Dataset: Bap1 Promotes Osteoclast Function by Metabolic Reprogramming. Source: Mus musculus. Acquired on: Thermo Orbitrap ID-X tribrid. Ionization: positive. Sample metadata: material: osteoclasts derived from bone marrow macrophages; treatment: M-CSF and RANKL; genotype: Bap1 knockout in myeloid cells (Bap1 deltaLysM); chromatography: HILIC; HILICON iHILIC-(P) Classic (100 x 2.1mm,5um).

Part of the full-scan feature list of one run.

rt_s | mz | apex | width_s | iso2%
539 | 603.024 | 1.7e4 | 10 | -
539 | 307.685 | 1.2e4 | 10 | -
539 | 529.291 | 9.9e3 | 14 | -
539 | 144.066 | 8.9e3 | 37 | -
539 | 778.988 | 8.1e3 | 8 | -
539 | 168.077 | 6.5e3 | 130 | -
539 | 237.911 | 6.1e3 | 190 | -
539 | 427.254 | 5.7e3 | 15 | -
539 | 332.331 | 5.0e3 | 29 | -
539 | 280.902 | 4.7e3 | 19 | -
539 | 241.965 | 4.5e3 | 39 | -
539 | 179.093 | 4.3e3 | 19 | -
539 | 200.128 | 4.1e3 | 21 | -
539 | 168.102 | 3.6e3 | 25 | -
539 | 283.175 | 3.3e3 | 17 | -
539 | 134.096 | 3.3e3 | 17 | -
539 | 332.186 | 3.2e3 | 15 | -
541 | 123.055 | 1.6e5 | 29 | -
541 | 124.087 | 7.0e4 | 31 | -
541 | 76.076 | 6.9e4 | 25 | -
541 | 73.076 | 1.9e4 | 44 | -
541 | 137.065 | 5.4e3 | 21 | -
541 | 827.921 | 4.4e3 | 15 | -
541 | 300.197 | 4.4e3 | 12 | -
541 | 277.199 | 3.2e3 | 12 | -
543 | 117.102 | 5.8e4 | 15 | -
543 | 499.080 | 2.9e4 | 10 | -
543 | 372.071 | 1.7e4 | 10 | -
543 | 366.716 | 5.3e3 | 12 | -
543 | 147.092 | 4.1e3 | 19 | -
545 | 180.138 | 7.4e3 | 143 | -
545 | 710.365 | 7.2e3 | 44 | -
545 | 674.723 | 6.7e3 | 54 | -
545 | 97.040 | 5.4e3 | 197 | -
545 | 444.270 | 4.3e3 | 13 | -
545 | 211.133 | 4.3e3 | 61 | -
547 | 198.953 | 7.3e4 | 92 | -
547 | 91.029 | 5.8e4 | 25 | -
547 | 321.913 | 1.6e4 | 29 | -
547 | 459.617 | 1.5e4 | 10 | -
547 | 323.206 | 1.1e4 | 21 | -
547 | 354.939 | 6.4e3 | 81 | -
547 | 102.091 | 5.7e3 | 69 | -
547 | 199.987 | 5.0e3 | 35 | -
547 | 368.228 | 4.8e3 | 10 | -
547 | 344.228 | 4.5e3 | 27 | -
547 | 183.102 | 4.0e3 | 79 | -
547 | 616.773 | 4.0e3 | 15 | -
547 | 115.070 | 3.9e3 | 48 | -
547 | 208.108 | 3.3e3 | 19 | -
549 | 523.998 | 9.8e3 | 8 | -
549 | 614.773 | 8.9e3 | 17 | -
549 | 415.886 | 6.3e3 | 13 | -
549 | 126.103 | 4.9e3 | 75 | -
549 | 438.898 | 3.8e3 | 17 | -
549 | 154.086 | 3.8e3 | 23 | -
551 | 779.883 | 7.8e3 | 19 | -
551 | 192.088 | 7.8e3 | 108 | -
551 | 186.124 | 5.4e3 | 46 | -
551 | 184.133 | 4.2e3 | 23 | -
551 | 710.508 | 4.1e3 | 17 | -
553 | 123.055 | 1.5e5 | 13 | -
553 | 164.128 | 1.1e4 | 33 | -
553 | 349.209 | 9.4e3 | 15 | -
553 | 714.810 | 7.7e3 | 15 | -
553 | 138.055 | 5.0e3 | 56 | -
553 | 138.103 | 5.0e3 | 100 | -
553 | 160.087 | 4.2e3 | 44 | -
555 | 127.087 | 1.8e4 | 81 | -
555 | 341.003 | 1.4e4 | 8 | -
555 | 137.096 | 6.7e3 | 128 | -
555 | 442.870 | 6.0e3 | 58 | -
555 | 227.482 | 5.0e3 | 13 | -
555 | 153.102 | 4.9e3 | 159 | -
555 | 209.154 | 4.3e3 | 35 | -
555 | 280.945 | 4.1e3 | 39 | -
557 | 115.087 | 1.7e5 | 33 | -
557 | 124.087 | 6.7e4 | 23 | -
557 | 151.626 | 5.8e4 | 10 | -
557 | 254.161 | 5.3e4 | 17 | -
557 | 314.692 | 1.4e4 | 10 | -
557 | 340.719 | 1.2e4 | 21 | -
557 | 114.103 | 1.1e4 | 100 | -
557 | 189.135 | 9.8e3 | 29 | -
557 | 314.195 | 9.3e3 | 8 | -
557 | 309.190 | 8.2e3 | 29 | -
557 | 714.725 | 7.8e3 | 13 | -
557 | 387.217 | 6.2e3 | 15 | -
557 | 164.107 | 6.0e3 | 190 | -
557 | 181.122 | 5.5e3 | 75 | -
557 | 357.697 | 4.4e3 | 15 | -
557 | 163.087 | 4.0e3 | 19 | -
557 | 441.271 | 3.0e3 | 17 | -
559 | 572.863 | 1.8e4 | 106 | -
559 | 338.342 | 4.1e3 | 33 | -
559 | 172.133 | 3.7e3 | 17 | -
559 | 137.046 | 3.6e3 | 27 | -
559 | 119.086 | 2.9e3 | 40 | -
561 | 328.696 | 3.9e4 | 10 | -
561 | 293.177 | 2.8e4 | 19 | -
561 | 203.184 | 6.0e3 | 100 | -
561 | 253.965 | 5.3e3 | 111 | -
561 | 714.978 | 4.8e3 | 19 | -
561 | 621.318 | 4.5e3 | 15 | -
561 | 291.272 | 3.8e3 | 117 | -
561 | 168.066 | 3.0e3 | 23 | -
561 | 161.096 | 2.6e3 | 15 | -
563 | 88.112 | 5.4e4 | 13 | -
563 | 266.160 | 1.0e4 | 17 | -
563 | 157.097 | 4.1e3 | 31 | -
563 | 124.040 | 4.1e3 | 19 | -
563 | 143.118 | 4.0e3 | 21 | -
563 | 297.242 | 3.6e3 | 31 | -
564 | 214.647 | 2.0e4 | 13 | -
564 | 268.104 | 8.4e3 | 94 | -
564 | 103.087 | 6.0e3 | 34 | -
564 | 188.128 | 5.9e3 | 165 | -
564 | 200.128 | 4.7e3 | 44 | -
564 | 295.191 | 3.4e3 | 29 | -
566 | 137.071 | 1.5e5 | 10 | -
566 | 185.128 | 8.6e3 | 17 | -
566 | 357.195 | 7.1e3 | 19 | -
566 | 779.610 | 7.1e3 | 23 | -
566 | 490.764 | 6.1e3 | 21 | -
566 | 153.091 | 5.7e3 | 113 | -
566 | 269.211 | 5.5e3 | 100 | -
566 | 278.211 | 5.2e3 | 10 | -
566 | 252.169 | 4.6e3 | 13 | -
568 | 369.250 | 3.5e4 | 11 | -
568 | 137.082 | 2.7e4 | 218 | -
568 | 198.149 | 2.4e4 | 341 | -
568 | 236.938 | 1.9e4 | 128 | -
568 | 173.479 | 1.3e4 | 19 | -
568 | 145.097 | 9.3e3 | 77 | -
568 | 139.050 | 6.6e3 | 197 | -
568 | 271.687 | 5.1e3 | 25 | -
568 | 162.128 | 4.8e3 | 150 | -
568 | 410.041 | 4.5e3 | 73 | -
568 | 258.978 | 4.2e3 | 31 | -
568 | 113.060 | 3.8e3 | 52 | -
568 | 155.118 | 3.8e3 | 8 | -
568 | 301.187 | 3.2e3 | 8 | -
570 | 357.250 | 1.0e5 | 11 | -
570 | 179.128 | 2.1e4 | 11 | -
570 | 117.066 | 1.0e4 | 117 | -
570 | 748.827 | 6.3e3 | 84 | -
570 | 126.091 | 5.5e3 | 167 | -
570 | 658.826 | 4.7e3 | 23 | -
570 | 460.880 | 4.6e3 | 17 | -
570 | 772.772 | 4.5e3 | 83 | -
570 | 434.855 | 3.8e3 | 50 | -
570 | 163.087 | 3.7e3 | 8 | -
572 | 604.385 | 3.7e4 | 6 | -
572 | 396.887 | 1.2e4 | 79 | -
572 | 126.077 | 7.8e3 | 166 | -
572 | 273.174 | 7.6e3 | 23 | -
572 | 155.082 | 5.3e3 | 107 | -
572 | 142.086 | 5.1e3 | 84 | -
572 | 302.927 | 5.0e3 | 73 | -
572 | 142.098 | 4.6e3 | 75 | -
572 | 770.809 | 3.3e3 | 29 | -
572 | 229.199 | 3.2e3 | 25 | -
572 | 214.927 | 3.2e3 | 8 | -
572 | 241.965 | 3.0e3 | 13 | -
574 | 124.087 | 6.3e4 | 10 | -
574 | 202.180 | 4.5e4 | 343 | -
574 | 142.061 | 3.1e4 | 289 | -
574 | 273.671 | 1.6e4 | 13 | -
574 | 212.128 | 8.7e3 | 67 | -
574 | 139.087 | 8.3e3 | 136 | -
574 | 88.087 | 6.8e3 | 27 | -
574 | 187.108 | 5.6e3 | 104 | -
574 | 113.082 | 5.5e3 | 36 | -
574 | 265.668 | 4.9e3 | 17 | -
574 | 135.055 | 4.4e3 | 46 | -
574 | 169.076 | 4.4e3 | 52 | -
574 | 156.102 | 3.9e3 | 29 | -
574 | 125.096 | 3.4e3 | 38 | -
574 | 134.096 | 3.2e3 | 15 | -
574 | 318.191 | 3.0e3 | 29 | -
574 | 89.060 | 3.0e3 | 38 | -
574 | 224.164 | 2.5e3 | 15 | -
576 | 85.040 | 3.6e3 | 13 | -
576 | 199.152 | 3.5e3 | 52 | -
578 | 257.671 | 1.0e4 | 31 | -
578 | 109.065 | 4.0e3 | 65 | -
578 | 494.850 | 3.6e3 | 25 | -
580 | 146.980 | 1.6e5 | 27 | -
580 | 133.097 | 6.0e4 | 6 | -
580 | 264.666 | 1.9e4 | 13 | -
580 | 113.071 | 1.8e4 | 199 | -
580 | 103.956 | 9.0e3 | 73 | -
580 | 676.712 | 7.0e3 | 42 | -
580 | 243.158 | 6.0e3 | 11 | -
580 | 182.154 | 5.6e3 | 31 | -
580 | 128.107 | 5.1e3 | 31 | -
580 | 105.954 | 4.9e3 | 38 | -
580 | 228.656 | 4.7e3 | 10 | -
580 | 165.102 | 4.4e3 | 132 | -
580 | 157.097 | 4.4e3 | 92 | -
580 | 164.082 | 3.9e3 | 92 | -
580 | 92.032 | 3.9e3 | 8 | -
580 | 198.185 | 3.1e3 | 8 | -
582 | 137.071 | 1.4e5 | 17 | -
582 | 124.087 | 6.3e4 | 15 | -
582 | 96.044 | 1.3e4 | 216 | -
582 | 283.164 | 8.4e3 | 29 | -
582 | 286.182 | 5.3e3 | 11 | -
582 | 106.086 | 5.1e3 | 44 | -
582 | 241.155 | 4.9e3 | 96 | -
582 | 199.132 | 4.7e3 | 8 | -
582 | 193.132 | 3.7e3 | 21 | -
582 | 594.832 | 3.5e3 | 25 | -
582 | 327.684 | 3.1e3 | 13 | -
582 | 88.113 | 2.6e3 | 13 | -
584 | 133.097 | 7.9e4 | 10 | -
584 | 116.071 | 7.6e4 | 17 | -
586 | 255.097 | 3.9e4 | 17 | -
586 | 85.076 | 1.3e4 | 107 | -
586 | 228.146 | 1.0e4 | 15 | -
586 | 150.103 | 5.2e3 | 50 | -
586 | 154.086 | 4.9e3 | 54 | -
586 | 119.060 | 4.6e3 | 79 | -
586 | 150.077 | 4.0e3 | 104 | -
586 | 186.124 | 3.9e3 | 19 | -
586 | 158.081 | 3.5e3 | 54 | -
587 | 177.102 | 7.4e3 | 36 | -
587 | 264.679 | 6.0e3 | 15 | -
587 | 340.204 | 5.2e3 | 19 | -
587 | 161.079 | 4.6e3 | 25 | -
587 | 228.159 | 3.8e3 | 17 | -
589 | 141.113 | 1.3e4 | 6 | -
589 | 222.656 | 1.1e4 | 25 | -
589 | 133.063 | 9.4e3 | 40 | -
589 | 98.073 | 8.1e3 | 12 | -
589 | 401.879 | 5.8e3 | 31 | -
589 | 183.112 | 3.2e3 | 13 | -
591 | 97.076 | 3.1e4 | 208 | -
591 | 224.950 | 6.0e3 | 79 | -
591 | 94.065 | 5.0e3 | 46 | -
591 | 99.068 | 3.1e3 | 15 | -
593 | 91.029 | 4.7e4 | 31 | -
593 | 160.076 | 3.9e4 | 29 | -
593 | 116.090 | 1.4e4 | 59 | -
593 | 189.135 | 6.8e3 | 12 | -
593 | 153.077 | 4.6e3 | 69 | -
593 | 245.161 | 4.6e3 | 13 | -
593 | 188.139 | 4.4e3 | 12 | -
593 | 137.065 | 3.9e3 | 59 | -
593 | 101.035 | 3.4e3 | 40 | -
593 | 155.107 | 3.2e3 | 13 | -
595 | 161.128 | 5.9e4 | 13 | -
595 | 98.060 | 1.1e4 | 67 | -
595 | 111.080 | 6.9e3 | 33 | -
595 | 255.945 | 6.7e3 | 38 | -
595 | 352.706 | 5.4e3 | 23 | -
595 | 344.228 | 3.6e3 | 23 | -
595 | 163.087 | 3.5e3 | 19 | -
595 | 184.133 | 3.4e3 | 42 | -
595 | 171.102 | 3.2e3 | 17 | -
595 | 121.089 | 2.8e3 | 13 | -
597 | 146.980 | 1.4e5 | 10 | -
597 | 144.102 | 2.7e4 | 13 | -
597 | 134.118 | 3.8e3 | 29 | -
597 | 100.087 | 3.8e3 | 33 | -
597 | 140.107 | 3.4e3 | 25 | -
597 | 113.035 | 3.1e3 | 19 | -
597 | 72.044 | 3.0e3 | 33 | -
597 | 211.144 | 2.6e3 | 13 | -
599 | 988.645 | 1.3e4 | 13 | -
599 | 97.991 | 8.4e3 | 67 | -
599 | 393.907 | 6.1e3 | 34 | -
599 | 258.891 | 5.2e3 | 50 | -
599 | 87.055 | 5.0e3 | 151 | -
599 | 482.862 | 4.9e3 | 59 | -
599 | 180.102 | 4.7e3 | 56 | -
599 | 139.123 | 4.5e3 | 40 | -
599 | 99.044 | 4.5e3 | 33 | -
599 | 147.092 | 3.6e3 | 40 | -
599 | 336.202 | 3.5e3 | 19 | -
599 | 181.097 | 3.4e3 | 23 | -
599 | 182.118 | 3.1e3 | 13 | -
599 | 172.097 | 3.0e3 | 33 | -
599 | 277.927 | 2.5e3 | 17 | -
601 | 101.107 | 4.9e3 | 65 | -
601 | 161.082 | 4.2e3 | 27 | -
601 | 168.066 | 3.5e3 | 38 | -
601 | 144.986 | 3.1e3 | 23 | -
601 | 123.117 | 2.9e3 | 17 | -
601 | 241.965 | 2.8e3 | 25 | -
601 | 227.128 | 2.6e3 | 12 | -
601 | 552.857 | 2.5e3 | 10 | -
603 | 246.181 | 1.1e5 | 11 | -
603 | 102.128 | 8.4e4 | 40 | -
603 | 124.087 | 6.2e4 | 29 | -
603 | 176.969 | 1.6e4 | 17 | -
603 | 445.288 | 6.0e3 | 19 | -
603 | 133.076 | 5.0e3 | 17 | -
603 | 438.898 | 4.4e3 | 35 | -
603 | 324.909 | 4.0e3 | 36 | -
603 | 770.810 | 3.8e3 | 15 | -
603 | 594.833 | 2.7e3 | 11 | -
605 | 130.109 | 9.4e4 | 17 | -
605 | 223.148 | 4.0e4 | 17 | -
605 | 173.479 | 1.4e4 | 21 | -
605 | 214.634 | 9.7e3 | 13 | -
605 | 254.949 | 9.1e3 | 140 | -
605 | 440.863 | 7.7e3 | 35 | -
605 | 428.037 | 5.6e3 | 8 | -
605 | 258.156 | 5.6e3 | 17 | -
605 | 173.128 | 5.2e3 | 56 | -
605 | 161.107 | 4.7e3 | 42 | -
605 | 320.895 | 4.5e3 | 63 | -
605 | 280.945 | 4.4e3 | 46 | -
605 | 161.096 | 4.2e3 | 34 | -
605 | 658.826 | 3.4e3 | 13 | -
605 | 278.211 | 3.4e3 | 23 | -
605 | 728.809 | 3.3e3 | 15 | -
607 | 242.917 | 2.6e4 | 63 | -
607 | 416.873 | 2.2e4 | 109 | -
607 | 418.881 | 2.2e4 | 71 | -
607 | 596.809 | 8.4e3 | 23 | -
607 | 317.193 | 6.2e3 | 19 | -
607 | 122.060 | 3.8e3 | 121 | -
607 | 115.123 | 3.6e3 | 13 | -
607 | 113.082 | 3.5e3 | 11 | -
607 | 140.002 | 3.0e3 | 25 | -
608 | 198.953 | 7.8e4 | 46 | -
608 | 88.112 | 4.4e4 | 13 | -
608 | 298.912 | 1.1e4 | 77 | -
608 | 284.177 | 1.0e4 | 23 | -
608 | 139.018 | 6.4e3 | 58 | -
608 | 460.880 | 5.1e3 | 29 | -
608 | 170.092 | 3.4e3 | 15 | -
608 | 189.788 | 3.2e3 | 11 | -
608 | 750.791 | 3.2e3 | 8 | -
610 | 594.845 | 7.8e3 | 33 | -
610 | 137.107 | 4.5e3 | 29 | -
610 | 398.875 | 4.1e3 | 38 | -
610 | 616.827 | 3.6e3 | 36 | -
612 | 91.029 | 4.5e4 | 102 | -
612 | 169.097 | 6.5e3 | 113 | -
612 | 199.108 | 3.9e3 | 50 | -
612 | 214.130 | 3.3e3 | 13 | -
614 | 238.153 | 1.2e4 | 17 | -
614 | 173.479 | 1.0e4 | 12 | -
614 | 354.939 | 3.5e3 | 15 | -
614 | 204.138 | 3.5e3 | 15 | -
614 | 614.804 | 3.2e3 | 12 | -
616 | 482.816 | 6.9e3 | 10 | -
616 | 502.789 | 5.2e3 | 8 | -
616 | 658.781 | 4.0e3 | 12 | -
616 | 141.091 | 3.9e3 | 65 | -
616 | 142.035 | 3.7e3 | 59 | -
616 | 240.968 | 3.4e3 | 15 | -
616 | 321.913 | 3.3e3 | 19 | -
616 | 182.092 | 3.3e3 | 31 | -
616 | 457.845 | 3.2e3 | 19 | -
616 | 198.185 | 3.1e3 | 17 | -
618 | 262.888 | 1.0e5 | 12 | -
618 | 433.897 | 6.1e4 | 12 | -
618 | 325.161 | 5.4e4 | 13 | -
618 | 88.112 | 4.1e4 | 13 | -
618 | 438.853 | 3.5e4 | 12 | -
618 | 284.870 | 2.5e4 | 13 | -
618 | 514.858 | 1.9e4 | 8 | -
618 | 460.834 | 1.9e4 | 12 | -
618 | 614.816 | 1.7e4 | 13 | -
618 | 592.834 | 1.7e4 | 12 | -
618 | 274.959 | 1.2e4 | 12 | -
618 | 636.798 | 1.1e4 | 12 | -
618 | 259.937 | 1.1e4 | 10 | -
618 | 519.813 | 9.9e3 | 10 | -
618 | 673.796 | 9.4e3 | 8 | -
618 | 306.852 | 7.4e3 | 10 | -
618 | 475.854 | 7.1e3 | 13 | -
618 | 480.808 | 5.8e3 | 10 | -
618 | 609.861 | 5.1e3 | 12 | -
618 | 487.213 | 5.0e3 | 12 | -
618 | 278.862 | 4.6e3 | 10 | -
618 | 112.039 | 4.4e3 | 67 | -
618 | 524.770 | 4.0e3 | 8 | -
618 | 116.037 | 3.1e3 | 29 | -
618 | 536.886 | 3.0e3 | 15 | -
620 | 193.998 | 3.4e4 | 201 | -
620 | 128.082 | 1.3e4 | 178 | -
620 | 655.789 | 4.5e3 | 8 | -
620 | 812.762 | 3.1e3 | 8 | -
622 | 102.128 | 7.0e4 | 8 | -
622 | 258.978 | 3.9e3 | 84 | -
622 | 332.331 | 3.4e3 | 13 | -
624 | 124.086 | 4.7e4 | 17 | -
624 | 88.112 | 3.9e4 | 15 | -
624 | 562.976 | 1.3e4 | 8 | -
624 | 408.994 | 1.1e4 | 10 | -
624 | 584.958 | 9.3e3 | 12 | -
624 | 387.012 | 9.0e3 | 10 | -
624 | 473.265 | 8.2e3 | 84 | -
624 | 206.154 | 7.3e3 | 138 | -
624 | 111.080 | 5.7e3 | 8 | -
